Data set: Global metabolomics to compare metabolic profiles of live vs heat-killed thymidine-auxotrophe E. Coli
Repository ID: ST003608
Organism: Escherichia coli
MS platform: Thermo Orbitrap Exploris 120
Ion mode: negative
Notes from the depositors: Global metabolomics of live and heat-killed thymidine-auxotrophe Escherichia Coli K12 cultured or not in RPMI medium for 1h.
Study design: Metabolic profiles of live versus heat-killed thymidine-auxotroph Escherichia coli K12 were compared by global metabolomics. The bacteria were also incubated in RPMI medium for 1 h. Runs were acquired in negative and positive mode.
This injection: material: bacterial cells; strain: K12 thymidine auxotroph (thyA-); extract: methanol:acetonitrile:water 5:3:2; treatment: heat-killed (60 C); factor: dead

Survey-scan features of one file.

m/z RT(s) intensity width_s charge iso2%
365.289 149 2.0e5 5 - -
411.288 149 1.8e5 5 - -
393.312 149 1.6e5 3 - -
580.360 149 1.2e5 4 - -
718.562 149 1.1e5 2 - -
126.905 149 9.3e4 5 - -
706.584 150 4.0e5 4 - -
524.381 150 3.2e5 2 - -
543.482 150 2.6e5 2 - -
457.275 150 2.1e5 3 - -
592.336 150 1.7e5 2 - -
341.044 150 1.7e5 9 - -
668.316 150 1.6e5 3 - -
466.310 150 1.6e5 8 - -
539.390 150 1.6e5 5 - -
439.301 150 1.5e5 3 - -
536.406 150 1.4e5 6 - -
99.926 150 1.3e5 11 - -
372.294 150 1.3e5 2 - -
94.981 150 1.1e5 5 - -
497.093 150 3.5e5 2 - -
443.226 150 3.0e5 3 - -
389.287 150 2.3e5 2 - -
404.140 150 2.0e5 13 - -
728.524 150 1.8e5 10 - -
171.832 150 1.3e5 5 - -
547.235 150 1.3e5 5 - -
213.186 150 2.7e5 2 - -
706.474 150 2.4e5 4 - -
523.341 150 2.2e5 14 - -
118.933 150 1.2e5 3 - -
315.254 150 1.0e5 2 - -
426.188 151 1.5e5 7 - -
600.321 151 6.1e5 2 1 -
160.868 151 2.1e5 13 - -
650.305 151 2.0e5 5 - -
202.970 151 1.8e5 11 - -
415.220 151 1.2e5 1 - -
461.349 151 1.1e5 2 - -
291.067 151 8.4e4 4 - -
551.130 151 6.6e5 2 1 36
84.009 151 4.2e5 24 - -
344.170 151 3.3e5 2 - -
343.268 151 1.9e5 1 - -
340.203 151 1.6e5 12 - -
689.579 151 1.3e5 5 - -
109.016 151 1.0e5 2 - -
135.945 151 6.3e5 16 - -
575.175 151 2.0e5 2 - -
529.298 151 1.6e5 2 - -
339.291 151 1.6e5 1 - -
162.866 151 1.3e5 2 - -
128.035 151 1.2e5 3 - -
180.034 151 1.1e5 3 - -
652.519 151 1.1e5 8 - -
422.149 151 9.9e4 4 - -
389.293 152 5.4e5 14 - -
517.278 152 5.4e5 35 - -
91.317 152 3.7e5 13 - -
389.296 152 3.5e5 3 - -
501.230 152 1.8e5 19 - -
559.308 152 1.6e5 3 - -
91.816 152 1.5e5 4 - -
593.259 152 1.5e5 20 - -
501.248 152 1.5e5 10 - -
127.341 152 1.3e5 1 - -
284.268 152 1.1e5 4 - -
634.445 152 3.3e5 9 - -
662.468 152 2.2e5 3 - -
791.403 152 1.3e5 5 - -
624.216 152 1.3e5 5 - -
481.115 152 1.0e5 2 - -
592.336 152 1.0e5 3 - -
145.027 152 8.6e4 3 - -
83.025 152 6.3e5 3 - -
601.355 152 5.2e5 24 - -
394.299 152 3.3e5 4 - -
208.935 152 9.4e4 3 - -
763.513 152 3.2e5 2 - -
458.261 152 2.4e5 4 - -
112.015 152 2.0e5 6 - -
642.575 152 1.4e5 6 - -
573.322 152 1.2e5 2 - -
586.362 153 2.8e5 5 - -
127.341 153 1.8e5 2 - -
396.296 153 1.8e5 2 - -
513.302 153 1.6e5 9 - -
187.098 153 1.4e5 2 - -
460.258 153 1.2e5 2 - -
597.368 153 9.8e4 2 - -
509.386 153 3.6e5 4 - -
75.506 153 3.1e5 13 - -
518.281 153 2.1e5 12 - -
423.252 153 1.7e5 12 - -
366.284 153 1.6e5 5 - -
315.254 153 1.4e5 2 - -
439.247 153 9.5e4 4 - -
138.890 153 1.6e5 8 - -
72.993 153 1.3e5 5 - -
134.897 154 2.1e5 3 - -
489.265 154 1.9e5 3 - -
389.283 154 1.8e5 6 - -
88.004 154 1.2e5 1 - -
820.563 154 1.1e5 3 - -
503.227 154 1.1e5 4 - -
298.156 154 1.6e5 9 - -
365.294 154 1.6e5 4 - -
759.508 154 1.4e5 4 1 -
473.271 154 1.3e5 3 - -
363.249 154 1.0e5 2 - -
794.581 154 9.5e4 3 - -
136.026 154 9.1e4 3 - -
365.229 154 1.6e5 12 - -
779.572 154 1.0e5 1 - -
595.256 154 8.6e4 2 - -
77.053 154 4.7e5 2 - -
97.328 154 1.9e5 2 - -
77.164 154 1.5e5 1 - -
91.816 154 1.4e5 2 - -
661.358 154 1.3e5 7 - -
101.024 154 1.0e5 2 - -
577.264 154 8.0e4 1 - -
365.238 155 1.3e5 4 - -
538.396 155 1.3e5 2 - -
160.911 155 1.1e5 3 - -
343.267 155 1.1e5 4 - -
305.216 155 7.5e4 3 - -
377.299 155 3.6e5 11 - -
499.250 155 3.0e5 23 1 -
547.422 155 1.7e5 2 - -
149.995 155 1.5e5 4 - -
457.275 155 1.2e5 11 - -
624.217 155 1.1e5 6 - -
311.981 155 1.0e5 3 - -
136.863 155 1.3e5 7 - -
819.412 155 3.5e5 2 1 -
365.245 155 3.2e5 9 - -
777.445 155 3.1e5 2 1 -
248.973 155 2.6e5 6 - -
127.341 155 1.8e5 5 - -
80.166 155 1.4e5 2 - -
91.567 155 8.9e4 2 - -
662.379 155 8.1e4 2 - -
65.014 156 2.2e5 7 - -
91.816 156 1.6e5 2 - -
734.436 156 1.2e5 2 - -
162.866 156 1.2e5 4 - -
365.284 156 6.3e5 7 1 -
365.288 156 2.5e5 7 - -
171.832 156 1.8e5 4 - -
445.229 156 1.4e5 2 - -
248.582 156 1.2e5 2 - -
82.946 156 9.7e4 1 - -
409.291 156 3.7e5 33 - -
82.834 156 2.4e5 2 - -
97.328 156 1.8e5 2 - -
693.544 156 1.7e5 5 - -
591.343 156 1.6e5 1 - -
539.326 156 1.4e5 6 - -
241.217 156 1.2e5 4 - -
136.899 156 9.3e4 2 - -
451.292 157 2.0e5 2 - -
547.235 157 1.5e5 12 - -
417.208 157 1.3e5 2 - -
445.265 157 1.2e5 2 - -
447.245 157 2.5e5 2 - -
705.580 157 1.8e5 2 - -
134.866 157 1.4e5 2 - -
91.816 157 1.4e5 4 - -
335.236 157 1.2e5 2 - -
423.145 157 1.1e5 2 - -
659.379 157 4.5e5 8 - -
75.395 157 3.2e5 15 - -
481.302 157 1.3e5 4 - -
147.019 157 1.2e5 5 - -
110.811 157 1.2e5 5 - -
363.249 157 1.1e5 6 - -
564.344 157 1.4e5 1 - -
156.945 157 1.2e5 2 - -
411.170 157 1.2e5 2 - -
720.568 157 1.2e5 2 - -
526.203 157 1.1e5 2 - -
144.041 157 9.8e4 2 - -
818.489 158 1.5e5 5 1 -
88.004 158 1.0e5 2 - -
504.211 158 3.6e5 13 - -
522.221 158 2.4e5 4 - -
160.911 158 1.1e5 2 - -
611.329 158 1.0e5 4 - -
534.354 158 1.7e5 4 - -
393.312 158 1.4e5 5 - -
779.571 158 9.1e4 3 - -
703.512 158 2.3e5 1 - -
97.328 158 1.6e5 2 - -
453.281 158 1.6e5 7 - -
551.158 158 1.2e5 2 - -
701.540 158 1.2e5 4 - -
337.018 158 1.2e5 3 - -
277.057 158 1.0e5 3 - -
288.072 158 9.7e4 2 - -
473.271 158 9.1e4 3 - -
576.251 158 7.9e4 2 - -
509.386 159 4.1e5 13 - -
323.190 159 1.9e5 2 - -
127.341 159 1.8e5 2 - -
291.066 159 1.5e5 3 - -
519.240 159 1.4e5 11 - -
625.212 159 1.2e5 6 - -
500.253 159 1.0e5 3 - -
791.403 159 9.7e4 2 - -
505.206 159 6.1e5 25 - -
443.222 159 2.5e5 12 - -
592.336 159 1.5e5 5 - -
774.482 159 1.5e5 2 - -
479.297 159 1.2e5 3 - -
714.427 159 1.1e5 4 - -
154.869 159 1.1e5 3 - -
284.268 159 1.1e5 2 - -
460.258 159 1.1e5 6 - -
169.389 159 8.3e4 1 - -
81.959 159 6.6e4 2 - -
509.337 159 4.6e5 25 - -
838.553 159 1.6e5 2 - -
754.550 159 1.4e5 2 - -
597.447 159 1.1e5 2 - -
255.088 159 9.1e4 3 - -
127.341 159 1.8e5 4 - -
701.147 159 1.7e5 2 - -
703.592 159 1.6e5 4 - -
513.302 159 1.6e5 3 - -
160.869 159 1.1e5 4 - -
662.378 159 8.6e4 3 - -
480.310 160 3.6e5 4 1 -
65.482 160 1.7e5 26 - -
725.617 160 1.3e5 3 - -
128.035 160 1.3e5 9 - -
820.563 160 1.9e5 4 - -
662.468 160 1.5e5 5 - -
559.308 160 1.5e5 4 - -
734.436 160 1.3e5 5 - -
149.995 160 1.2e5 4 - -
526.378 160 1.2e5 5 - -
755.546 160 1.2e5 2 - -
445.265 160 1.1e5 4 - -
82.293 160 9.7e4 9 - -
604.355 160 9.0e4 2 - -
171.832 160 1.7e5 4 - -
634.446 161 1.3e5 4 - -
370.269 161 8.3e4 2 - -
299.259 161 2.4e5 4 - -
291.191 161 1.9e5 2 - -
335.236 161 1.8e5 3 - -
65.014 161 1.1e5 3 - -
687.480 161 6.2e5 12 - -
661.490 161 3.7e5 1 - -
747.518 161 2.8e5 2 - -
721.603 161 2.0e5 5 - -
725.498 161 1.8e5 3 - -
493.302 161 1.6e5 2 - -
721.572 161 1.3e5 8 - -
577.245 161 1.1e5 4 - -
630.370 161 1.1e5 3 - -
895.797 161 1.1e5 3 - -
91.567 161 8.6e4 6 - -
727.610 161 3.4e5 2 1 -
289.194 161 3.2e5 2 - -
341.167 161 1.3e5 7 - -
199.007 161 7.5e4 3 - -
501.248 162 1.8e5 14 - -
160.911 162 1.5e5 13 - -
546.240 162 1.4e5 6 - -
591.344 162 1.0e5 3 - -
577.264 162 1.3e5 3 - -
748.522 162 1.3e5 2 - -
116.972 162 8.4e4 2 - -
657.460 162 1.4e5 3 - -
568.866 162 1.2e5 3 - -
529.297 162 1.1e5 5 - -
661.358 162 1.0e5 3 - -
400.255 162 8.3e4 4 - -
759.509 162 1.7e5 4 - -
118.016 162 1.6e5 4 - -
479.297 162 1.5e5 3 - -
587.324 162 1.2e5 3 - -
694.547 162 9.3e4 3 - -
338.237 163 1.8e5 13 - -
722.575 163 1.8e5 10 - -
677.512 163 1.7e5 5 - -
134.866 163 1.5e5 9 - -
97.328 163 1.4e5 3 - -
509.396 163 1.4e5 4 - -
268.059 163 1.3e5 11 - -
516.284 163 4.2e5 23 - -
660.381 163 2.5e5 7 - -
774.482 163 2.0e5 2 - -
381.241 163 1.7e5 8 - -
413.231 163 1.5e5 5 - -
91.816 163 1.4e5 2 - -
248.582 163 1.2e5 3 - -
178.067 163 1.2e5 1 - -
451.292 163 9.7e4 2 - -
91.567 163 9.3e4 6 - -
456.282 163 7.3e4 2 - -
134.897 163 2.5e5 6 - -
696.267 163 1.2e5 4 - -
460.258 163 1.1e5 4 - -
423.252 163 1.0e5 2 - -
277.057 163 1.0e5 6 - -
187.098 163 9.9e4 2 - -
154.869 163 9.8e4 4 - -
665.317 164 4.5e5 21 - -
99.926 164 1.2e5 2 - -
618.484 164 1.2e5 5 - -
551.158 164 1.1e5 4 - -
379.083 164 1.1e5 3 - -
710.598 164 1.1e5 3 - -
81.624 164 8.8e4 3 - -
411.288 164 1.7e5 14 - -
582.404 164 1.6e5 3 - -
714.428 164 1.3e5 2 - -
701.539 164 1.3e5 8 - -
281.129 164 1.3e5 5 - -
180.034 164 1.0e5 6 - -
377.086 164 3.1e5 15 - -
208.935 164 1.4e5 7 - -
795.584 164 1.1e5 5 - -
425.186 164 9.3e4 1 - -
707.487 164 4.0e5 3 1 -
596.453 164 1.9e5 10 - -
725.283 164 1.8e5 4 - -
573.322 164 1.5e5 10 - -
162.866 164 1.5e5 3 - -
347.262 164 1.3e5 3 - -
418.344 164 1.3e5 1 - -
256.236 164 1.2e5 5 - -
760.511 164 8.9e4 4 - -
497.129 165 7.7e4 2 - -
279.233 165 3.6e5 2 - -
723.610 165 1.6e5 7 - -
725.617 165 1.1e5 3 - -
336.966 165 1.0e5 4 - -
667.314 165 1.9e5 12 - -
65.015 165 1.4e5 8 - -
410.294 165 1.0e5 3 - -
727.496 165 1.0e5 2 - -
631.365 165 9.0e4 4 - -
395.293 165 4.8e5 57 - -
632.430 165 4.3e5 8 - -
65.260 165 3.7e5 27 - -
591.333 165 3.6e5 1 1 -
293.180 165 2.3e5 7 - -
389.296 165 2.2e5 2 - -
236.096 165 2.0e5 5 - -
127.341 165 2.0e5 6 - -
728.524 165 1.9e5 8 - -
429.245 165 1.5e5 6 - -
91.816 165 1.5e5 2 - -
368.249 165 1.5e5 3 - -
97.328 165 1.3e5 3 - -
838.553 165 1.2e5 3 - -
166.994 165 1.1e5 11 - -
827.566 165 1.1e5 2 - -
285.083 165 1.0e5 11 - -
99.926 165 1.0e5 3 - -
765.654 165 1.0e5 2 - -
836.548 165 7.4e4 2 - -
393.312 165 6.3e4 2 - -
241.217 166 4.2e5 2 - -
91.317 166 3.8e5 6 - -
420.154 166 3.3e5 3 - -
311.981 166 1.6e5 6 - -
597.447 166 1.4e5 3 - -
721.572 166 1.2e5 3 - -
82.972 166 1.2e5 5 - -
720.568 166 1.2e5 11 - -
581.434 166 1.0e5 3 - -
110.811 166 9.9e4 8 - -
793.578 166 9.3e4 2 - -
559.308 166 9.0e4 4 - -
546.240 166 8.7e4 2 - -
65.372 166 8.2e4 4 - -
479.298 166 9.3e4 4 - -
694.548 166 7.9e4 1 - -
794.580 166 1.7e5 4 - -
315.254 166 1.3e5 2 - -
604.355 166 1.2e5 4 - -
135.902 166 1.1e5 7 - -
309.174 166 1.1e5 6 - -
453.281 166 1.1e5 3 - -
216.854 166 9.4e4 7 - -
734.435 166 1.2e5 4 - -
391.262 167 2.6e5 2 - -
407.061 167 9.6e4 2 - -
577.246 167 7.3e4 3 - -
130.957 167 6.5e5 28 - -
134.897 167 2.0e5 5 - -
568.364 167 1.3e5 2 - -
91.816 167 1.2e5 2 - -
770.672 167 9.4e4 3 - -
745.503 167 5.8e5 2 1 -
